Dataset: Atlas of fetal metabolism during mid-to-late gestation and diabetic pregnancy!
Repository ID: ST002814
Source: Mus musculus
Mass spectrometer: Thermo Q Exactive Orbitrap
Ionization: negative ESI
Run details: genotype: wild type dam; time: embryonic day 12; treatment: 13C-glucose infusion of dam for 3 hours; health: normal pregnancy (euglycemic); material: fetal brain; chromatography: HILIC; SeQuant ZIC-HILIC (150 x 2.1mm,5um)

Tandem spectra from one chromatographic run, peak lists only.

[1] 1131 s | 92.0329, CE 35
92.0329/100 73.0100/19 60.0459/15 69.8876/13

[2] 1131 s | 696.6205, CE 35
358.7975/100 220.8871/29 236.8597/25 646.9856/24 641.0085/20
270.2310/19 182.0447/18 57.9113/18 58.9915/16 55.0632/14

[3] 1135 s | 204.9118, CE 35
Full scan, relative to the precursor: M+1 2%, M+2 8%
204.9119/100 56.9943/74 114.9633/17 59.9837/14 72.9681/8
99.0412/4 130.9370/2 120.9706/2

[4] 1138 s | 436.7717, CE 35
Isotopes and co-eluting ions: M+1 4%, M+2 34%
236.8599/100 254.8709/4 72.9681/4

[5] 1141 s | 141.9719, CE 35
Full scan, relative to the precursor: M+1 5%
97.9824/100 60.9916/50 97.9633/24 75.9933/23 51.0574/15

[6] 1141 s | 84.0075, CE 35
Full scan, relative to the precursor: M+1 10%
55.4183/100 67.5926/92 61.0458/89 72.2740/88 56.9622/78
51.5764/77 55.8345/74 56.3606/69 50.0712/65

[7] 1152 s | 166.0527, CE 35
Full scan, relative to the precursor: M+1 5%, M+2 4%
166.0527/100 79.9557/37 68.9942/24 122.9660/7 140.9763/5
80.9637/3 60.9914/2 122.0313/1

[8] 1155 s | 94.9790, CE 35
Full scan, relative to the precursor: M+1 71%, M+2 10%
76.9684/100 94.9790/69

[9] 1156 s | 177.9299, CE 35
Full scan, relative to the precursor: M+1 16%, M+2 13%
108.9332/100 60.9919/58 120.9704/51 94.9922/47 143.1863/43
60.0751/41 61.9618/40

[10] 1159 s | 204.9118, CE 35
204.9121/100 56.9943/98 120.9709/16 114.9635/13 59.9838/12
72.9683/7 169.8606/6 156.9138/5 54.9858/5 179.9014/5
65.0082/5 95.0821/5 62.9257/4

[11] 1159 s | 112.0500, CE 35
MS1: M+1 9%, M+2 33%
112.0500/100 68.9942/49 90.0944/6 50.0303/5

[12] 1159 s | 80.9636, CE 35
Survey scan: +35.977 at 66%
80.9636/100 73.5880/3 65.0674/3 50.7642/3

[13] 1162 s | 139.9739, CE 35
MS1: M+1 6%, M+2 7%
95.9840/100 60.9916/70 72.9682/17 78.9573/14 74.9924/10
56.9943/8 83.0107/6

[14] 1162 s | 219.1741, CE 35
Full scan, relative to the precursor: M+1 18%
219.1742/100 60.9916/2

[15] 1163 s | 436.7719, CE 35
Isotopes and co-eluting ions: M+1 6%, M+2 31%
236.8600/100 254.8699/4 72.9681/3

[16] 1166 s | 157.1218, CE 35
157.1218/100 74.9922/71 75.9933/11 90.9700/11 113.0595/8
60.9917/5 102.0549/4 69.9791/3

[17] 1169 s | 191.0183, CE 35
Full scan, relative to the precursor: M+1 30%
111.0070/100 78.9573/81 87.0074/63 141.8227/28

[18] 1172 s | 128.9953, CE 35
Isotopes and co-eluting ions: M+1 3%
128.9952/100 58.9923/81 68.9941/73 85.0279/10 83.0487/5
60.0175/3 75.9720/3

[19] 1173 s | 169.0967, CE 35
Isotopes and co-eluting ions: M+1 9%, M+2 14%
169.0970/100 142.1221/8 125.0959/8 140.0913/6 63.9951/6
61.9630/5 52.9985/4

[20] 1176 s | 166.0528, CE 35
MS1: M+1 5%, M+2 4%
166.0527/100 79.9557/36 68.9942/18 80.9636/3 122.0312/1
122.9658/1

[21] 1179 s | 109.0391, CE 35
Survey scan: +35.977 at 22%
87.9086/100 86.0762/94 59.0522/93 64.0178/88

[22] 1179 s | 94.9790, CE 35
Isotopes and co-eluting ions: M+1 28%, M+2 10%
76.9684/100 94.9790/69

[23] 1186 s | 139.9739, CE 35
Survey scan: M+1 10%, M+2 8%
95.9840/100 60.9915/59 74.9922/42 78.9574/29 72.9682/17
56.9944/9

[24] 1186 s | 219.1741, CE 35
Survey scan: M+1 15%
219.1741/100 60.9916/1

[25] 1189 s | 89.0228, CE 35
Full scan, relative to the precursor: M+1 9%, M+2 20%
89.0228/100 71.0123/3 73.0100/3

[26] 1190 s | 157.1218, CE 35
157.1219/100 74.9922/78 90.9697/31 75.9930/15 60.9918/5
113.0592/4 117.0387/4 62.9981/4 58.0815/2

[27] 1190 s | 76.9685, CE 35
76.9684/100 59.9838/3 58.9703/2

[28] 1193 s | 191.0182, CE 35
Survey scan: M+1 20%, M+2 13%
78.9574/100 111.0072/81 87.0072/53 85.0279/24 97.0567/15
66.9669/15

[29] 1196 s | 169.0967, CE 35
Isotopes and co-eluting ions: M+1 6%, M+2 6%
169.0967/100 125.0951/7 142.1224/6 91.0817/4 50.8965/4

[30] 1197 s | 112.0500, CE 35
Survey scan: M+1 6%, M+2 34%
112.0499/100 68.9941/50 69.0331/8 84.0079/7
